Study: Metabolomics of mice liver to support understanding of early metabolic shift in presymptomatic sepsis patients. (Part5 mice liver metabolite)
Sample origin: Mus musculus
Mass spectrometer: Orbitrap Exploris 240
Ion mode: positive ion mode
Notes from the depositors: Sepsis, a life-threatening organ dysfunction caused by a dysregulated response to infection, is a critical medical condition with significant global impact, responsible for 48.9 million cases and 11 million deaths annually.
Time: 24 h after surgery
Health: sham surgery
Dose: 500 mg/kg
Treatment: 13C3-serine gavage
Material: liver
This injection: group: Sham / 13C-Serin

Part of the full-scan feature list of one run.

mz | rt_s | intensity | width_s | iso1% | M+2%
145.050 | 306 | 2.0e5 | 2 | - | -
284.099 | 307 | 7.7e5 | 3 | - | -
152.057 | 307 | 6.7e5 | 3 | - | -
199.180 | 307 | 3.6e5 | 7 | 12 | -
299.705 | 307 | 2.5e5 | 4 | 37 | -
347.192 | 307 | 1.7e5 | 3 | - | -
331.198 | 308 | 1.1e6 | 3 | - | -
508.288 | 308 | 5.6e5 | 3 | 26 | -
490.599 | 308 | 3.9e5 | 3 | 75 | -
332.182 | 308 | 3.5e5 | 2 | - | -
284.124 | 308 | 3.3e5 | 3 | - | -
302.135 | 308 | 3.1e5 | 3 | - | -
331.234 | 308 | 3.0e5 | 3 | - | -
326.182 | 308 | 2.9e5 | 3 | - | -
471.220 | 308 | 2.3e5 | 4 | - | -
342.127 | 308 | 2.0e5 | 3 | - | -
290.171 | 308 | 1.7e5 | 3 | - | -
320.145 | 308 | 1.7e5 | 3 | - | -
401.214 | 308 | 6.6e5 | 3 | 21 | -
144.066 | 308 | 5.8e5 | 3 | - | -
204.087 | 308 | 4.1e5 | 3 | - | -
221.642 | 308 | 3.8e5 | 3 | - | -
363.170 | 308 | 3.7e5 | 3 | - | -
225.121 | 308 | 3.3e5 | 3 | - | -
430.230 | 308 | 3.1e5 | 3 | - | -
347.229 | 308 | 2.5e5 | 3 | - | -
494.746 | 308 | 2.4e5 | 2 | 91 | -
348.071 | 308 | 2.2e5 | 3 | - | -
471.592 | 308 | 1.9e5 | 3 | 70 | -
342.166 | 308 | 1.8e5 | 3 | - | -
246.145 | 309 | 8.1e5 | 3 | - | -
89.060 | 309 | 7.3e5 | 9 | - | -
332.170 | 309 | 5.8e5 | 3 | - | -
280.129 | 309 | 5.8e5 | 3 | - | -
320.170 | 309 | 5.1e5 | 3 | 14 | -
409.219 | 309 | 3.8e5 | 3 | - | -
588.310 | 309 | 2.8e5 | 3 | - | -
387.271 | 309 | 2.4e5 | 3 | - | -
496.927 | 309 | 2.3e5 | 5 | 81 | -
173.078 | 309 | 2.3e5 | 3 | - | -
239.103 | 309 | 2.2e5 | 3 | - | -
395.193 | 309 | 1.9e5 | 3 | - | -
286.176 | 309 | 1.9e5 | 3 | - | -
346.091 | 310 | 1.2e6 | 3 | - | -
296.124 | 310 | 4.5e5 | 3 | 19 | -
241.118 | 310 | 4.3e5 | 3 | - | -
258.145 | 310 | 3.6e5 | 3 | - | -
240.134 | 310 | 3.3e5 | 3 | - | -
317.218 | 310 | 2.7e5 | 3 | - | -
381.213 | 310 | 2.2e5 | 3 | 23 | -
364.197 | 310 | 1.7e5 | 3 | - | -
318.166 | 310 | 1.7e5 | 3 | - | -
245.113 | 310 | 1.6e5 | 3 | - | -
292.169 | 311 | 6.7e5 | 3 | - | -
90.055 | 311 | 4.6e5 | 3 | - | -
293.113 | 311 | 4.3e5 | 3 | - | -
499.288 | 311 | 3.8e5 | 3 | - | -
371.685 | 311 | 3.2e5 | 3 | 43 | -
215.660 | 311 | 2.0e5 | 4 | 24 | -
138.043 | 311 | 1.9e5 | 3 | - | -
430.314 | 311 | 1.7e5 | 3 | - | -
332.145 | 311 | 1.6e5 | 3 | - | -
487.299 | 312 | 1.2e6 | 3 | 26 | -
253.118 | 312 | 1.2e6 | 3 | 13 | -
291.049 | 312 | 6.5e5 | 3 | - | -
243.183 | 312 | 6.1e5 | 3 | 27 | -
166.050 | 312 | 6.0e5 | 3 | - | -
595.783 | 312 | 5.8e5 | 3 | 54 | -
253.093 | 312 | 5.7e5 | 3 | - | -
271.092 | 312 | 4.7e5 | 3 | - | -
159.028 | 312 | 3.7e5 | 3 | - | -
345.214 | 312 | 3.4e5 | 3 | - | -
485.359 | 312 | 3.0e5 | 3 | - | -
236.128 | 312 | 2.8e5 | 9 | 12 | -
114.055 | 312 | 2.6e5 | 3 | - | -
467.225 | 312 | 1.9e5 | 3 | - | -
292.202 | 312 | 1.6e5 | 2 | - | -
308.159 | 312 | 4.4e5 | 3 | - | -
99.044 | 312 | 3.2e5 | 3 | - | -
799.395 | 312 | 3.1e5 | 3 | - | -
452.617 | 312 | 2.9e5 | 2 | 75 | -
387.271 | 312 | 2.6e5 | 3 | 21 | -
411.192 | 312 | 1.8e5 | 3 | 49 | -
535.218 | 313 | 1.1e6 | 3 | 25 | -
388.219 | 313 | 5.3e5 | 3 | - | -
539.941 | 313 | 2.3e5 | 5 | 104 | -
322.143 | 313 | 1.7e5 | 3 | - | -
208.133 | 314 | 1.1e6 | 5 | 14 | -
556.309 | 314 | 6.3e5 | 3 | 28 | -
244.191 | 314 | 4.8e5 | 3 | - | -
292.129 | 314 | 2.6e5 | 3 | - | -
316.187 | 314 | 2.1e5 | 3 | - | -
392.264 | 314 | 1.7e5 | 2 | - | -
86.096 | 314 | 1.4e6 | 3 | - | -
331.234 | 314 | 3.3e5 | 3 | - | -
510.771 | 314 | 1.6e5 | 3 | 37 | -
72.081 | 315 | 1.8e6 | 3 | - | -
211.105 | 315 | 1.0e6 | 3 | - | -
823.922 | 315 | 5.7e5 | 3 | 82 | -
548.804 | 315 | 2.6e5 | 3 | 88 | -
